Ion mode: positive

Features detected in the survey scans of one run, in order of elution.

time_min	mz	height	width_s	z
13.79	512.419	9.1e0	8	-
13.80	418.246	1.3e1	4	-
13.80	540.178	7.1e0	4	-
13.81	182.967	3.0e1	9	-
13.81	578.194	1.8e1	6	-
13.81	142.995	1.1e1	6	-
13.81	244.886	8.1e0	5	-
13.82	158.969	2.6e1	5	-
13.82	399.314	1.0e1	3	-
13.82	167.988	8.1e0	5	-
13.82	101.971	6.1e0	5	-
13.83	111.521	5.2e1	14	-
13.83	491.170	1.5e1	5	-
13.84	524.386	3.5e1	4	-
13.84	284.920	2.3e1	7	-
13.84	263.245	2.2e1	6	-
13.84	505.264	1.9e1	3	-
13.85	241.888	2.1e1	3	-
13.85	113.968	1.7e1	9	-
13.85	751.527	1.2e1	3	-
13.85	114.016	1.2e1	10	-
13.85	363.326	1.0e1	3	-
13.85	101.013	9.6e0	9	-
13.87	243.890	3.8e1	18	-
13.87	223.993	2.3e1	9	-
13.87	145.960	2.1e1	10	-
13.87	545.399	1.9e1	2	-
13.87	540.437	8.4e0	6	-
13.88	526.442	1.3e1	5	-
13.88	716.554	6.1e0	5	-
13.89	142.990	2.1e1	8	-
13.89	438.384	1.0e1	3	-
13.90	141.986	3.4e1	5	-
13.90	284.912	2.0e1	7	-
13.90	113.519	6.1e0	8	-
13.91	158.963	2.3e1	6	-
13.91	145.955	2.2e1	4	-
13.92	154.968	1.6e1	7	-
13.92	149.023	7.1e0	5	-
13.93	417.247	4.1e1	6	-
13.93	142.997	1.9e1	6	-
13.93	408.374	1.7e1	7	-
13.93	570.454	1.3e1	5	-
13.94	101.072	1.5e1	9	-
13.95	241.888	1.9e1	4	1
13.95	101.965	7.1e0	8	-
13.96	165.994	2.0e1	7	-
13.97	140.999	3.6e1	13	-
13.97	115.963	3.0e1	7	-
13.97	702.554	9.1e0	5	-
13.97	282.918	7.1e0	9	-
13.98	491.162	1.0e1	6	-
13.98	795.550	8.1e0	6	-
13.98	125.963	7.0e0	4	-
14.00	101.012	9.1e0	4	-
14.00	223.991	3.5e1	9	-
14.00	613.216	1.3e1	7	-
14.00	137.963	9.1e0	7	-
14.01	143.961	5.0e1	8	-
14.01	113.017	3.6e1	49	-
14.01	115.969	2.3e1	6	-
14.02	241.886	1.9e1	3	-
14.04	337.280	3.1e1	6	-
14.04	186.987	2.8e1	10	-
14.04	128.952	1.0e1	5	-
14.05	658.507	1.0e1	4	-
14.05	271.591	8.1e0	5	-
14.05	101.512	7.1e0	6	-
14.05	145.957	2.0e1	4	-
14.05	639.132	1.9e1	4	-
14.05	158.969	1.9e1	3	-
14.05	144.983	1.5e1	4	-
14.06	100.013	1.8e1	11	-
14.06	399.333	1.0e1	5	-
14.07	112.519	3.6e1	43	-
14.07	117.966	1.2e1	8	-
14.07	435.253	9.1e0	3	-
14.08	112.521	2.8e1	7	-
14.08	338.153	1.9e1	4	-
14.08	245.889	1.7e1	4	-
14.08	165.995	1.4e1	3	-
14.08	309.104	1.3e1	5	-
14.09	537.186	2.6e1	5	1
14.09	353.317	1.6e1	4	-
14.09	114.014	9.3e0	4	-
14.10	243.890	4.2e1	8	-
14.10	540.187	2.8e1	5	-
14.10	261.225	2.8e1	3	-
14.10	617.440	9.1e0	4	-
14.10	511.736	8.1e0	4	-
14.10	179.145	7.1e0	6	-
14.11	336.164	4.2e1	6	-
14.11	333.153	3.7e1	6	-
14.11	332.149	2.2e1	6	-
14.11	438.390	1.1e1	6	-
14.11	814.415	1.0e1	8	-
14.11	1019.448	7.1e0	4	-
14.12	141.983	3.3e1	4	-
14.12	235.178	1.9e1	5	-
14.12	109.105	1.9e1	4	-
14.12	281.233	1.6e1	4	-
14.12	291.122	1.1e1	8	-
14.12	140.956	1.0e1	5	-
14.12	102.130	8.1e0	3	-
14.13	184.991	4.7e1	6	-
14.13	537.202	2.2e1	8	-
14.13	313.270	1.7e1	4	-
14.13	158.964	1.6e1	3	-
14.13	271.602	1.3e1	6	-
14.13	433.068	1.0e1	3	-
14.14	140.997	3.0e1	4	-
14.14	338.159	2.4e1	2	-
14.14	536.188	1.3e1	5	-
14.14	223.173	1.2e1	5	-
14.14	817.423	1.2e1	4	-
14.14	502.215	1.1e1	6	-
14.15	101.509	1.3e1	5	-
14.15	138.974	1.0e1	8	-
14.16	483.279	4.2e1	12	-
14.16	540.195	3.3e1	7	-
14.16	687.117	1.1e1	6	-
14.16	352.327	5.0e1	4	-
14.16	542.189	1.4e1	3	-
14.17	417.240	2.5e1	5	-
14.17	138.981	1.1e1	5	-
14.18	271.097	4.5e1	9	-
14.18	497.317	3.6e1	8	-
14.19	273.077	9.1e0	4	-
14.20	143.967	3.6e1	3	-
14.21	756.525	1.7e1	4	-
14.21	813.369	8.1e0	3	-
14.21	156.997	6.8e0	2	-
14.21	384.202	3.8e1	8	-
14.21	290.610	2.6e1	5	-
14.22	337.283	3.0e1	3	-
14.22	314.287	1.7e1	4	-
14.23	115.967	2.3e1	32	-
14.23	693.436	9.1e0	4	-
14.24	141.958	1.7e1	5	-
14.24	422.380	1.1e1	7	-
14.25	549.431	5.3e1	5	-
14.25	140.997	3.6e1	4	-
14.25	728.505	2.8e1	9	-
14.25	965.525	2.0e1	4	-
14.26	616.423	2.2e1	5	-
14.26	385.197	1.6e1	4	-
14.26	618.429	1.5e1	3	-
14.27	467.273	4.0e1	12	-
14.27	302.987	2.7e1	5	-
14.27	384.696	2.0e1	4	-
14.27	138.976	1.5e1	4	-
14.27	967.576	1.4e1	3	-
14.27	263.236	1.1e1	3	-
14.27	550.429	2.0e1	5	-
14.27	433.240	1.6e1	5	-
14.27	114.018	1.2e1	5	-
14.27	502.231	1.0e1	5	-
14.28	633.419	4.4e1	6	-
14.28	243.889	4.3e1	3	-
14.28	145.959	2.5e1	8	-
14.28	284.919	2.1e1	8	-
14.29	186.981	3.1e1	4	-
14.30	165.995	1.6e1	6	-
14.31	290.611	2.4e1	6	-
14.31	526.438	1.5e1	6	-
14.31	538.198	1.1e1	5	-
14.32	433.246	1.5e1	3	-
14.32	658.521	8.1e0	4	-
14.32	701.128	6.1e0	4	-
14.32	291.613	2.1e1	7	-
14.32	597.393	7.1e0	4	-
14.33	141.002	3.2e1	4	-
14.35	101.073	2.2e1	37	-
14.35	101.510	1.6e1	4	-
14.35	102.129	1.3e1	10	-
14.35	117.959	1.1e1	6	-
14.35	540.699	8.1e0	4	-
14.36	312.268	2.5e1	8	-
14.36	682.145	8.1e0	4	-
14.37	947.532	6.1e0	5	-
14.38	641.125	1.6e1	17	-
14.38	422.388	1.4e1	7	-
14.38	539.697	1.1e1	2	-
14.38	408.363	9.9e0	6	-
14.38	688.131	8.1e0	4	-
14.38	239.239	7.1e0	7	-
14.38	141.988	3.0e1	5	-
14.38	245.887	2.9e1	6	-
14.38	223.989	2.4e1	6	-
14.39	314.284	4.2e1	7	-
14.39	1021.450	1.1e1	4	-
14.39	508.271	1.0e1	3	-
14.39	444.358	7.1e0	3	-
14.40	540.206	3.8e1	4	-
14.40	965.550	1.5e1	6	-
14.40	114.014	1.0e1	4	-
14.41	271.103	3.7e1	13	-
14.41	542.203	2.5e1	10	-
14.41	399.313	1.8e1	4	-
14.42	543.206	2.8e1	5	-
